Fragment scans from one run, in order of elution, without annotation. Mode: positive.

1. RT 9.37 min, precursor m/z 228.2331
VS over 60%: [228.2345]
M 5 to 25%: [99.0082; 101.0600; 109.0408; 123.1176; 128.9529; 135.9406; 140.0435; 153.1423; 163.9413; 175.0963; 181.9497]
W up to 5%: [217.0427]

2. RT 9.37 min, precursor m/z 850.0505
VS over 60%: [808.0046]
S 25 to 60%: [184.0737]
M 5 to 25%: [125.0023; 163.1010; 172.0964; 175.9920; 185.9456; 219.1555; 221.1134; 225.9345; 283.0309; 339.9866; 355.0012; 391.2461; 425.7870; 475.2299; 495.2870; 504.3633; 675.9858; 692.7566; 695.9919; 807.9169; 808.9935; 847.0005; 847.4161; 847.5029; 848.0572; 850.0479]

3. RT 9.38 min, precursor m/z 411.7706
VS over 60%: [337.2053; 345.2106]
S 25 to 60%: [184.0733; 346.2181; 363.2221]
M 5 to 25%: [86.0985; 110.9757; 124.9976; 131.0883; 133.0851; 153.0621; 157.0905; 163.0156; 166.0685; 177.1637; 179.0720; 183.0388; 237.0774; 319.1929; 338.2023; 341.1589; 349.1592; 357.2254; 371.2664; 371.7714; 380.2645; 410.2016; 411.7650]

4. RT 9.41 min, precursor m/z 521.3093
VS over 60%: [184.0738; 521.3135]
S 25 to 60%: [104.1076]
M 5 to 25%: [125.0011; 337.2105]
W up to 5%: [89.0645; 155.0391; 255.1321; 270.9573; 332.1552; 341.9286; 377.7343; 411.7724; 480.1197; 483.2307; 506.3568; 518.3795]

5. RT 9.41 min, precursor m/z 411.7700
VS over 60%: [337.2053; 345.2107; 363.2130]
S 25 to 60%: [86.0986; 163.0161; 184.0790; 319.1964; 339.2216]
M 5 to 25%: [93.0716; 126.0071; 136.0575; 154.9464; 162.9462; 181.0267; 181.0865; 206.8294; 229.1009; 237.0895; 238.0993; 283.1230; 303.1271; 321.1870; 332.2166; 338.2051; 346.1914; 348.1810; 357.2275; 401.7816]

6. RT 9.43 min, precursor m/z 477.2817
VS over 60%: [477.2843]
M 5 to 25%: [177.1344; 184.0708; 234.8070; 294.1460; 337.2050; 475.3360]
W up to 5%: [86.1000; 123.1134; 189.0884; 190.9976; 227.0847; 234.0795; 259.9076; 283.0842; 313.2126; 324.6549; 346.2098; 357.1124; 360.0818; 365.1512; 385.7249; 402.2485; 413.1647; 415.2096; 443.2010; 458.7297; 474.3501]

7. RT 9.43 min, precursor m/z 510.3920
VS over 60%: [510.3905]
S 25 to 60%: [104.1073; 508.3777]
M 5 to 25%: [86.0947; 105.1167; 109.0650; 130.9981; 139.9520; 145.1214; 163.0123; 172.9920; 184.0727; 185.0783; 211.0915; 230.9363; 253.1060; 257.1454; 307.1471; 327.3352; 354.1133; 459.0333; 461.7104; 477.8087; 478.3292; 498.7168; 507.2754; 508.5524; 508.6618]

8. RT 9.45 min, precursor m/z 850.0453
VS over 60%: [184.0755; 807.9985]
M 5 to 25%: [109.0715; 175.9969; 186.0717; 215.9707; 227.9274; 227.9484; 318.9199; 329.1499; 377.2304; 419.2433; 443.1974; 515.7704; 559.6849; 627.2892; 655.9898; 661.0361; 673.9698; 675.9958; 735.2813; 756.3414; 794.9252; 809.0035; 846.5826; 847.3817; 847.5547; 848.0321]

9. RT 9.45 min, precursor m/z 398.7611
VS over 60%: [337.2036]
S 25 to 60%: [184.0734; 319.1948; 398.7609]
M 5 to 25%: [85.1027; 95.0844; 125.0026; 145.0997; 162.9448; 163.0346; 170.9144; 175.0276; 234.0860; 243.1406; 261.1018; 267.1214; 268.1770; 295.1910; 320.2018; 321.2369; 327.1964; 331.2114; 339.1086; 355.2202; 356.2111; 360.2269; 379.3192; 388.7591]

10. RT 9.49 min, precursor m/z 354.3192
VS over 60%: [331.3026]
S 25 to 60%: [75.0281; 184.0750; 264.2661; 313.2885; 332.3150]
M 5 to 25%: [78.9849; 83.0220; 85.0454; 86.0999; 94.0383; 97.0502; 100.9873; 115.0658; 124.0501; 127.0976; 135.0827; 163.1111; 187.0709; 204.0753; 266.0397; 271.9499; 291.8730; 293.1177; 295.2850; 311.2821; 329.8620; 338.3495]

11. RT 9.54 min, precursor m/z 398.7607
VS over 60%: [337.2055]
S 25 to 60%: [319.1953; 338.2076]
M 5 to 25%: [105.0696; 109.1006; 111.9828; 123.0446; 135.0033; 153.0325; 159.1192; 163.0128; 168.0375; 180.9700; 195.1156; 239.1034; 241.1194; 262.1291; 265.0560; 270.8469; 331.2140; 336.3337; 337.1632; 338.3404; 339.2061; 340.2192; 353.1714; 397.1656; 398.7634]

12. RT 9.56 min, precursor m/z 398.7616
VS over 60%: [337.2037]
S 25 to 60%: [319.1964]
M 5 to 25%: [106.9922; 114.9668; 143.1054; 157.0168; 158.9691; 159.0083; 163.0154; 163.0459; 169.0524; 173.0169; 179.0445; 184.0774; 216.9804; 217.1463; 220.0922; 223.1321; 284.1549; 313.2071; 320.2069; 331.2176; 338.2087; 339.2270; 355.2149; 380.3177; 397.1819; 397.2343]

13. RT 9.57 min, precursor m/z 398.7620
VS over 60%: [337.2027]
S 25 to 60%: [86.0959; 319.1940; 338.2095]
M 5 to 25%: [101.0374; 107.0540; 109.0231; 109.1017; 113.0603; 115.0413; 154.9807; 181.0904; 184.0938; 242.0320; 261.0807; 269.1144; 278.8666; 295.2161; 297.2258; 313.2095; 331.2041; 338.3358; 344.1208; 347.9746; 354.2645; 355.2155; 358.8692; 363.3301]

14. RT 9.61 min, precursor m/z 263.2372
VS over 60%: [263.2365]
M 5 to 25%: [81.0723; 91.0557; 95.0883; 104.9885; 109.1045; 113.0634; 119.0876; 123.1188; 140.0052; 141.1269; 151.1475; 245.2318]
W up to 5%: [105.0694; 121.0907; 123.0434; 147.1145; 161.1377; 170.0224; 176.9873; 209.0500; 209.0778; 230.9854]

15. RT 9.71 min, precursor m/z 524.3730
VS over 60%: [184.0756; 524.3701]
S 25 to 60%: [521.3063]
M 5 to 25%: [79.0561; 80.9496; 89.0612; 96.0115; 97.1101; 125.0029; 133.0900; 140.0440; 158.0933; 187.1037; 189.1281; 213.1437; 221.1193; 257.2262; 275.0572; 313.1947; 337.2018; 374.2074; 399.7727; 455.9699; 461.2481; 478.3388; 479.3312; 503.7448; 522.3360]

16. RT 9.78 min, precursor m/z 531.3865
VS over 60%: [531.3829]
M 5 to 25%: [89.0598; 95.0809; 103.0735; 134.9591; 162.9446; 187.0996; 193.1212; 199.1319; 203.1033; 234.9579; 274.9253; 289.1237; 338.1030; 371.0799; 392.2504; 393.2676; 400.2733; 411.2346; 411.7650; 434.3020; 441.9801; 468.7167; 478.2678; 480.7987; 486.2522; 523.3762; 528.2009]

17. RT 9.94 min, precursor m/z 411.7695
VS over 60%: [345.2117; 363.2224]
S 25 to 60%: [86.0957; 313.2076; 319.1909; 337.1998; 338.2062; 364.2263]
M 5 to 25%: [111.0426; 113.0614; 114.9692; 125.0046; 182.0298; 206.9078; 213.0832; 245.1929; 271.2541; 284.1499; 289.1443; 305.1830; 331.2151; 341.2454; 343.1568; 371.2631; 383.1624; 384.2239; 401.7736; 411.7692]

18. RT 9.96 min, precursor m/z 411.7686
VS over 60%: [345.2115]
S 25 to 60%: [331.2182; 337.2068; 363.2193; 411.7661]
M 5 to 25%: [86.0980; 119.0899; 123.1152; 132.1005; 163.0139; 180.0414; 181.0317; 184.0719; 193.1581; 211.0991; 213.0838; 219.0378; 316.7069; 319.1888; 324.2018; 337.1674; 339.1689; 339.2212; 345.4161; 359.2155; 364.2277; 365.2365; 373.8021]

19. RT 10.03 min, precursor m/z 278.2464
VS over 60%: [278.2469]
S 25 to 60%: [263.2405]
M 5 to 25%: [83.0870; 97.1007; 102.0819; 113.0943; 113.9679; 123.0435; 123.1187; 125.1013; 126.0869; 137.1330; 149.0251; 161.1336; 187.1534; 203.0845; 219.2204; 238.2186; 239.1195; 243.2113; 248.9960; 264.2466; 266.9940; 276.2793]

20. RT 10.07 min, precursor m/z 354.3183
VS over 60%: [331.3029]
S 25 to 60%: [313.2928; 354.3194]
M 5 to 25%: [75.0266; 76.0263; 77.0037; 85.0484; 93.0680; 94.0377; 97.0997; 107.0525; 128.0939; 129.0789; 130.0786; 131.0918; 136.0820; 145.1066; 149.1014; 179.0280; 184.0767; 197.0490; 207.0064; 231.2192; 283.1211; 331.2077; 332.3107; 333.3107; 349.3094]

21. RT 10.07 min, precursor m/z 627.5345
VS over 60%: [627.5371]
S 25 to 60%: [109.1038; 625.3835]
M 5 to 25%: [79.0567; 81.0704; 85.1017; 87.0448; 95.0864; 97.1012; 111.1182; 137.1324; 153.0042; 173.0130; 174.1242; 184.0740; 198.9508; 223.1312; 263.1903; 282.1541; 359.9009; 360.2547; 364.1862; 412.7932; 510.0536; 525.3287; 545.4202; 597.5281; 624.0261]

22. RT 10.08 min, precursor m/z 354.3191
VS over 60%: [331.3009]
S 25 to 60%: [99.0641; 349.3158; 354.3206]
M 5 to 25%: [75.0288; 97.0482; 113.0771; 147.0864; 176.1173; 181.0726; 184.0700; 193.0917; 195.2095; 205.1604; 219.1186; 233.1980; 293.1283; 295.1466; 296.2848; 301.0977; 306.1525; 313.2983; 314.2962; 318.1324; 332.3011; 349.2588; 350.3053; 352.1808]

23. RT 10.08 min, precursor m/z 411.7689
VS over 60%: [345.2094; 363.2184]
S 25 to 60%: [124.9992; 337.1933; 364.2327; 411.7654]
M 5 to 25%: [86.0971; 119.0905; 136.9318; 163.0169; 166.0625; 235.1067; 281.2448; 295.2030; 303.1629; 313.2062; 319.1956; 333.1724; 339.2203; 343.1524; 343.2031; 346.2129; 355.2132; 356.2179; 357.2267; 368.3304; 393.2726; 398.7932]

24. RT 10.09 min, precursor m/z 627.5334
VS over 60%: [627.5377]
S 25 to 60%: [184.0714; 411.7663; 625.3965; 625.7319]
M 5 to 25%: [85.0989; 99.0825; 123.0403; 125.0215; 134.0908; 145.0994; 171.0161; 172.1078; 173.0127; 190.0827; 203.1847; 220.1489; 221.1190; 252.1526; 258.1652; 329.1588; 339.1448; 412.2901; 452.7290; 532.2593; 564.2575; 623.0312; 624.3724]

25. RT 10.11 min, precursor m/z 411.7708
VS over 60%: [345.2065]
S 25 to 60%: [162.9484; 184.0787; 319.1909; 337.2076; 346.2152; 363.2219]
M 5 to 25%: [81.0706; 86.0982; 181.0259; 181.0511; 181.0814; 214.9445; 221.1207; 224.1051; 271.1467; 295.2001; 320.1990; 329.2108; 331.2192; 338.2105; 349.2094; 353.9061; 371.7782; 394.9874; 395.3005; 397.4006; 411.7715]

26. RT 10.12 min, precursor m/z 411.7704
VS over 60%: [345.2092; 363.2172; 411.7673]
S 25 to 60%: [337.2026; 346.2182]
M 5 to 25%: [86.0946; 111.1059; 118.9196; 123.0417; 125.0068; 151.0205; 180.9841; 184.0726; 202.8654; 211.0935; 273.0980; 276.2284; 295.1955; 307.1049; 311.1925; 319.1921; 339.2210; 355.2144; 357.2321; 364.2232; 367.2534; 393.1946; 410.2116]

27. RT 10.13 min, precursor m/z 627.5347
VS over 60%: [627.5358]
S 25 to 60%: [177.1113; 625.3990]
M 5 to 25%: [89.0581; 93.0702; 117.0709; 131.1095; 137.0586; 143.1079; 147.1035; 148.0076; 156.0141; 180.1075; 184.0697; 211.0886; 223.0624; 234.9897; 252.1247; 310.2173; 315.8663; 355.8349; 379.7844; 462.7141; 477.3052; 496.3334; 545.4047; 608.0898; 625.7180]

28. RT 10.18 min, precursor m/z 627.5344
VS over 60%: [627.5324]
S 25 to 60%: [85.1023; 89.0632; 133.0925; 184.0724; 625.7233]
M 5 to 25%: [81.0722; 136.9290; 142.1276; 166.9463; 172.1204; 192.0753; 201.1239; 203.1856; 225.0445; 226.0000; 250.9259; 326.1634; 341.2943; 343.1001; 350.1339; 413.2752; 421.2459; 578.2648; 582.7853; 622.3275; 624.0729; 625.3430]

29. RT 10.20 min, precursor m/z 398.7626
VS over 60%: [319.1910; 337.2035]
S 25 to 60%: [123.0845; 125.0001; 184.0779; 264.2738; 313.2038; 314.2209; 378.7624; 388.2635; 391.3233]
M 5 to 25%: [95.0809; 99.0421; 138.1002; 161.1256; 163.1428; 249.1124; 251.2331; 253.0992; 296.2936; 312.1803; 313.1591; 332.1921; 339.3400; 369.2529; 378.2275; 379.2367; 397.1849]

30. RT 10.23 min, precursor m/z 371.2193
VS over 60%: [371.2184]
M 5 to 25%: [369.4299]
W up to 5%: [81.0684; 83.0161; 90.0538; 100.0791; 114.9512; 123.0406; 125.0148; 129.0541; 130.9998; 133.1017; 139.0810; 146.0406; 179.1068; 215.1829; 219.2170; 269.2537; 273.1886; 281.2767; 287.2728; 303.0746; 311.2457; 317.2070; 329.2472; 349.2549; 349.9588; 369.3975]

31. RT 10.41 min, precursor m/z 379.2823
VS over 60%: [379.2801]
M 5 to 25%: [81.0734; 101.0719; 123.0439; 128.9877; 156.0262; 177.0731; 209.0837; 224.1038; 229.1531; 264.2722; 267.0211; 291.1535; 293.1750; 310.9982; 313.2070; 313.3278; 319.1980; 331.1436; 333.1677; 336.1614; 338.2083; 340.2050; 346.1199; 350.1525; 353.1737; 361.2042; 377.1591]

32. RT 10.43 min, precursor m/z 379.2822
VS over 60%: [379.2786]
M 5 to 25%: [163.0037; 180.0369; 181.0834; 185.1323; 193.0845; 211.0919; 222.0276; 232.0803; 251.0660; 264.2737; 289.1739; 307.2328; 333.2656; 339.1410; 352.1621; 352.3420; 377.1668; 377.3156]
W up to 5%: [184.0662]

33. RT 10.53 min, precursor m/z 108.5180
VS over 60%: [98.5124]
S 25 to 60%: [86.5061; 87.0061; 95.5135]
M 5 to 25%: [78.0002; 85.0083; 97.5131]
W up to 5%: [97.3018]

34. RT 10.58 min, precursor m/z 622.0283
VS over 60%: [622.0303]
M 5 to 25%: [184.0736; 245.9382; 393.9664; 540.0068]
W up to 5%: [87.0796; 103.0762; 125.0015; 129.0910; 133.0890; 198.9624; 226.9264; 228.9252; 246.9204; 250.9136; 269.9379; 270.9433; 329.9604; 331.9562; 351.9583; 391.9756; 394.0073; 415.9682; 455.9704; 476.0001; 477.9880; 558.0026; 619.3882]

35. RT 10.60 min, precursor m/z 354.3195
VS over 60%: [313.2926; 331.3053]
S 25 to 60%: [354.3188]
M 5 to 25%: [75.0291; 77.0064; 79.0021; 79.0212; 95.0176; 99.0625; 101.0414; 107.0464; 113.0790; 115.0571; 117.0751; 124.0455; 124.0893; 125.0231; 131.0893; 147.0843; 184.0752; 204.0476; 231.1486; 237.1107; 245.2381; 331.3869; 332.3047; 332.9051; 333.1679]

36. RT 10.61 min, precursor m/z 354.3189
VS over 60%: [331.3026]
S 25 to 60%: [117.0756; 332.3096; 354.3182]
M 5 to 25%: [75.0266; 77.0061; 89.0446; 93.0391; 95.0180; 99.0615; 113.0783; 115.0610; 129.0720; 131.0887; 132.0960; 139.0885; 141.1133; 143.0885; 145.1081; 147.0762; 221.0788; 243.2129; 295.2898; 296.2875; 313.2911; 314.2949; 329.3006; 349.3159]

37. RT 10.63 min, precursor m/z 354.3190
VS over 60%: [331.3019]
S 25 to 60%: [313.2896]
M 5 to 25%: [75.0265; 77.0050; 95.0146; 101.0381; 113.0792; 117.0734; 131.0944; 195.2186; 264.2714; 296.1524; 332.3039; 334.3036; 337.2154; 354.3151]
W up to 5%: [85.1036; 88.0774; 101.0607; 125.0204; 143.0924; 155.1795; 167.1791; 192.1576; 209.0818; 243.0745; 249.0414; 333.2986]

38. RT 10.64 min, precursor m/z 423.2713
VS over 60%: [423.2739]
M 5 to 25%: [163.0169; 184.0728; 339.1621; 421.2574]
W up to 5%: [85.1028; 86.1001; 101.0629; 118.9175; 133.0955; 137.0005; 159.9740; 166.0649; 177.0773; 181.0251; 209.0619; 254.0553; 298.1011; 335.1667; 348.0477; 353.1949; 367.2015; 375.2317; 390.2590; 393.8642; 408.2546; 421.1776; 421.7669]

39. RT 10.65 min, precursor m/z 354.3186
VS over 60%: [331.3035]
S 25 to 60%: [332.3053; 354.3175]
M 5 to 25%: [77.0062; 83.0837; 89.0476; 95.0171; 99.0609; 111.0618; 113.0781; 117.0755; 131.0901; 147.0829; 251.2656; 295.2834; 313.2921; 314.2846; 350.3204]
W up to 5%: [97.0647; 104.0583; 107.0507; 121.0706; 149.0997; 165.1193; 184.2186; 315.2860; 331.2392; 349.3133]

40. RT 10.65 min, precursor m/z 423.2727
VS over 60%: [423.2736]
M 5 to 25%: [85.1024; 86.0967; 125.1278; 137.1353; 163.0147; 181.0237; 184.0735; 205.0171; 253.0367; 253.1331; 306.1984; 334.1652; 335.1644; 337.2036; 339.1982; 339.2252; 341.2012; 347.1853; 351.1796; 355.2216; 357.1672; 369.1500; 375.2262; 387.1557; 420.2412; 421.1692; 421.2563]

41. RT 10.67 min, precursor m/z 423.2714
VS over 60%: [423.2743]
M 5 to 25%: [86.0957; 109.0654; 120.0954; 124.9991; 159.9442; 162.9660; 167.0332; 167.9959; 170.9937; 175.0340; 177.0230; 184.0711; 184.9878; 185.0221; 209.9238; 251.0617; 307.1427; 333.3224; 337.1938; 339.1463; 339.2104; 344.1757; 355.2221; 363.1912; 364.1812; 367.1992; 421.2499]

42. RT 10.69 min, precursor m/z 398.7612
VS over 60%: [337.2066]
S 25 to 60%: [86.0976; 338.3438; 359.1649]
M 5 to 25%: [95.0900; 96.0893; 121.0648; 124.9984; 125.0198; 147.0011; 167.0690; 180.9573; 181.0250; 181.0846; 184.0727; 211.0965; 227.0596; 271.1440; 311.2688; 314.8890; 319.1927; 331.2132; 355.2194; 367.7435; 382.2426; 389.2748; 397.1760; 397.2351]

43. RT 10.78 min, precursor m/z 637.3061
VS over 60%: [637.3070]
S 25 to 60%: [581.2407]
M 5 to 25%: [85.0692; 89.0611; 147.1154; 151.0164; 184.0763; 337.0227; 393.0837; 525.1758; 582.2479]
W up to 5%: [113.0625; 133.0824; 139.0153; 177.0938; 189.1618; 219.1388; 295.1111; 394.0896; 409.1832; 463.2083; 469.1167; 495.4063; 506.3588; 526.1838; 575.1503; 583.2491; 635.1527]

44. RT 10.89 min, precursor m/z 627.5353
VS over 60%: [627.5363]
M 5 to 25%: [85.1032; 105.0723; 123.0859; 171.1157; 184.0760; 341.2985; 371.1013; 625.3636]
W up to 5%: [81.0693; 83.0895; 122.1041; 133.0875; 135.1185; 147.1165; 149.1297; 185.1159; 244.0171; 257.2522; 261.1869; 304.2696; 312.9319; 343.2502; 420.2363; 502.3288; 535.2991; 594.3794; 625.7168]

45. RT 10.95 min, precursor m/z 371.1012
VS over 60%: [285.0120; 299.0653; 355.0688]
S 25 to 60%: [266.9980; 268.0107; 287.0078; 356.0880; 357.0628; 371.1034]
M 5 to 25%: [91.0609; 137.0566; 149.0477; 151.0416; 243.2111; 252.9647; 265.0160; 268.9763; 281.0270; 281.0554; 283.0386; 286.0136; 300.0559; 311.1442; 352.3275; 368.2765; 369.1872; 369.3785; 369.4236]

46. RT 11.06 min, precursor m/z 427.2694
VS over 60%: [241.0712]
S 25 to 60%: [86.0965; 149.0619; 195.0633; 197.0822; 223.0617; 297.1346]
M 5 to 25%: [109.1033; 118.0617; 121.1032; 125.0026; 147.1199; 150.0643; 151.0725; 155.0679; 205.1951; 213.0843; 225.0580; 264.2737; 269.1335; 297.1652; 299.8901; 325.2034; 342.9960; 345.2370; 351.1888; 352.1753; 381.3294]

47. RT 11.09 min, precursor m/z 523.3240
VS over 60%: [523.3231]
S 25 to 60%: [521.3080]
W up to 5%: [184.0723; 465.2502; 467.2610]

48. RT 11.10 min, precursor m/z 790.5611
VS over 60%: [184.0742]
M 5 to 25%: [125.0015; 185.0768; 786.6001; 787.6027; 788.6098]
W up to 5%: [790.5604]

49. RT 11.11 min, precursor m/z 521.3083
VS over 60%: [521.3094]
W up to 5%: [110.0601; 184.0727; 195.0633; 281.0968; 324.9617; 335.1861; 339.2529; 347.1795; 391.1784; 409.1813; 447.2335; 465.2471; 466.2574; 467.2589]

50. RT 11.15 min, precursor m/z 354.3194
VS over 60%: [331.3004]
S 25 to 60%: [313.2966; 354.3179]
M 5 to 25%: [77.0074; 79.0230; 93.0706; 95.0168; 97.0466; 113.0785; 131.0903; 132.0885; 147.0876; 187.1543; 199.0594; 227.1140; 237.1526; 254.2471; 265.1373; 285.2684; 295.2822; 303.8507; 311.2729; 331.2403; 332.3090; 349.3153; 350.3394]
W up to 5%: [145.1018; 195.1031]

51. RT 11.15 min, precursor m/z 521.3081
VS over 60%: [521.3083]
M 5 to 25%: [184.0717; 465.2387; 519.3732]
W up to 5%: [81.0726; 93.0695; 95.0852; 99.0452; 104.1038; 107.0522; 118.0853; 139.0618; 167.0036; 169.0865; 175.0419; 195.0643; 235.1595; 258.1050; 270.1403; 330.1184; 337.1260; 351.1803; 375.2743; 397.3958; 463.2656; 467.2652; 512.4442; 518.2780]

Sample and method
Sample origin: Mus musculus
Mass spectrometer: maXis 4G
Preparation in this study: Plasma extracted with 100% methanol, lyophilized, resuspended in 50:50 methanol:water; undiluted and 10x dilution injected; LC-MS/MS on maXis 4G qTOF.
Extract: methanol
Material: portal vein blood plasma
Dose: undiluted
Setting: specific-pathogen-free
Project: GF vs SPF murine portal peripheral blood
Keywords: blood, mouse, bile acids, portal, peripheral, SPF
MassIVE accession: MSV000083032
